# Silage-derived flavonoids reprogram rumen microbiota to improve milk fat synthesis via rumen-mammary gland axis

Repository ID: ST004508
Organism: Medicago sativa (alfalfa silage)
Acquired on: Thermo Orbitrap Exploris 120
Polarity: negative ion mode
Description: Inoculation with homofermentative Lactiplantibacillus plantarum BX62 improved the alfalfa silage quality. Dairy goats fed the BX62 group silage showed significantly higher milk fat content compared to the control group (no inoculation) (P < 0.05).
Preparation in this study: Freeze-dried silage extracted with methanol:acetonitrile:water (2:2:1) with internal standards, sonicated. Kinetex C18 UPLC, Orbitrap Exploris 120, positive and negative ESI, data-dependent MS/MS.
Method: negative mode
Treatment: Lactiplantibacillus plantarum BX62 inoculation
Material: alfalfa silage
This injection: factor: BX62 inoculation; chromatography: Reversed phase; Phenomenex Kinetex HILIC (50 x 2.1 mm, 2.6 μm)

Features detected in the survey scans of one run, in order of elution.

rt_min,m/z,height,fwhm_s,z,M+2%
0.42,158.0450,1.1e6,2,-,-
0.42,181.0166,1.1e6,3,-,-
0.42,366.0520,1.1e6,1,-,-
0.42,134.0465,7.9e6,2,-,-
0.42,305.1160,6.3e6,7,-,-
0.42,245.1130,6.0e6,6,1,-
0.42,251.0760,5.3e6,3,1,-
0.42,359.1178,3.3e6,4,-,-
0.42,257.0765,3.0e6,4,-,-
0.42,327.0916,3.0e6,3,-,-
0.42,224.0778,2.6e6,2,-,-
0.42,231.9663,2.6e6,3,-,-
0.42,231.1338,2.1e6,3,-,-
0.42,150.0415,1.8e6,2,-,-
0.42,365.0872,1.7e6,3,-,-
0.42,183.0055,1.5e6,3,-,-
0.42,217.0819,1.5e6,3,-,-
0.42,389.1284,1.5e6,2,-,-
0.42,323.0768,1.4e6,3,-,-
0.42,204.0502,1.4e6,4,-,-
0.42,398.0749,1.3e6,1,-,-
0.42,216.9924,1.3e6,3,-,-
0.42,308.0529,1.2e6,2,-,-
0.42,305.0664,1.2e6,3,-,-
0.42,142.9978,1.1e6,3,-,-
0.42,253.1292,1.0e6,11,-,-
0.42,278.1230,1.0e6,2,-,-
0.42,240.0725,9.6e5,3,-,-
0.43,218.0659,4.7e6,4,1,-
0.43,291.0877,4.3e6,4,-,-
0.43,348.0958,2.6e6,3,-,-
0.43,267.1449,2.6e6,8,-,-
0.43,349.0920,1.6e6,4,-,-
0.43,290.0915,1.0e6,4,-,-
0.43,211.1076,9.8e5,3,-,-
0.43,130.0503,7.7e6,3,-,-
0.43,323.0966,2.0e6,4,-,-
0.43,215.1389,1.3e6,2,-,-
0.43,343.0871,9.7e5,4,-,-
0.44,147.0291,8.1e6,5,1,-
0.44,301.0774,6.8e6,3,1,-
0.44,259.1286,4.6e6,5,1,-
0.44,190.0710,3.7e6,3,-,-
0.44,335.0280,3.2e6,2,-,-
0.44,249.0966,2.5e6,3,-,-
0.44,244.9967,2.3e6,2,-,-
0.44,269.0514,1.6e6,3,-,-
0.44,229.0192,1.6e6,2,-,-
0.44,268.1289,1.2e6,3,-,-
0.44,234.0970,1.1e6,3,-,-
0.44,245.0055,1.1e6,2,-,-
0.45,142.0502,5.4e6,4,-,-
0.45,147.0655,5.1e6,8,1,-
0.45,262.1283,2.7e6,3,-,-
0.45,363.0224,2.7e6,3,1,-
0.45,276.1074,2.3e6,3,-,-
0.45,311.0969,2.2e6,4,-,-
0.45,188.0554,1.9e6,7,-,-
0.45,272.9916,1.7e6,3,-,-
0.45,198.0398,1.3e6,3,-,-
0.46,391.0174,3.8e6,2,1,-
0.46,173.0082,2.0e6,9,-,-
0.46,250.0569,1.7e6,3,-,-
0.46,316.1496,1.5e6,3,-,-
0.46,257.0140,1.4e6,2,-,-
0.46,439.1073,1.3e6,3,-,-
0.46,174.0399,1.2e6,9,-,-
0.46,423.0435,1.0e6,3,-,-
0.46,367.1226,4.8e6,3,1,-
0.46,182.0449,2.8e6,7,-,-
0.46,257.0266,2.0e6,3,-,-
0.46,202.0710,1.7e6,8,-,-
0.46,205.0707,1.4e6,3,-,-
0.46,173.0447,1.2e6,7,-,-
0.46,211.0712,1.0e6,4,-,-
0.47,274.0918,5.9e6,3,1,-
0.47,320.1336,3.4e6,4,1,-
0.47,305.0265,3.0e6,4,-,-
0.47,181.0972,1.6e6,4,-,-
0.47,288.0112,1.3e6,4,-,-
0.47,188.0917,1.2e6,3,-,-
0.47,312.1548,1.2e6,3,-,-
0.47,167.0341,1.0e6,3,-,-
0.48,340.1494,2.4e6,3,-,-
0.48,104.0064,2.4e6,11,-,-
0.48,291.1072,5.1e6,4,1,-
0.48,223.0448,1.9e6,7,-,-
0.48,149.0520,1.7e6,2,-,-
0.48,133.0135,1.6e6,20,-,-
0.48,340.1859,1.5e6,4,-,-
0.48,197.0445,1.3e6,6,-,-
0.48,236.0951,1.1e6,3,-,-
0.48,396.1248,1.1e6,3,-,-
0.48,205.0342,1.0e6,9,-,-
0.49,324.1647,3.2e6,9,-,-
0.49,167.0107,1.4e6,6,-,-
0.49,364.0082,1.1e6,3,-,-
0.50,180.0656,7.0e6,5,-,-
0.50,303.9876,1.9e6,7,-,-
0.50,229.1545,1.6e6,4,-,-
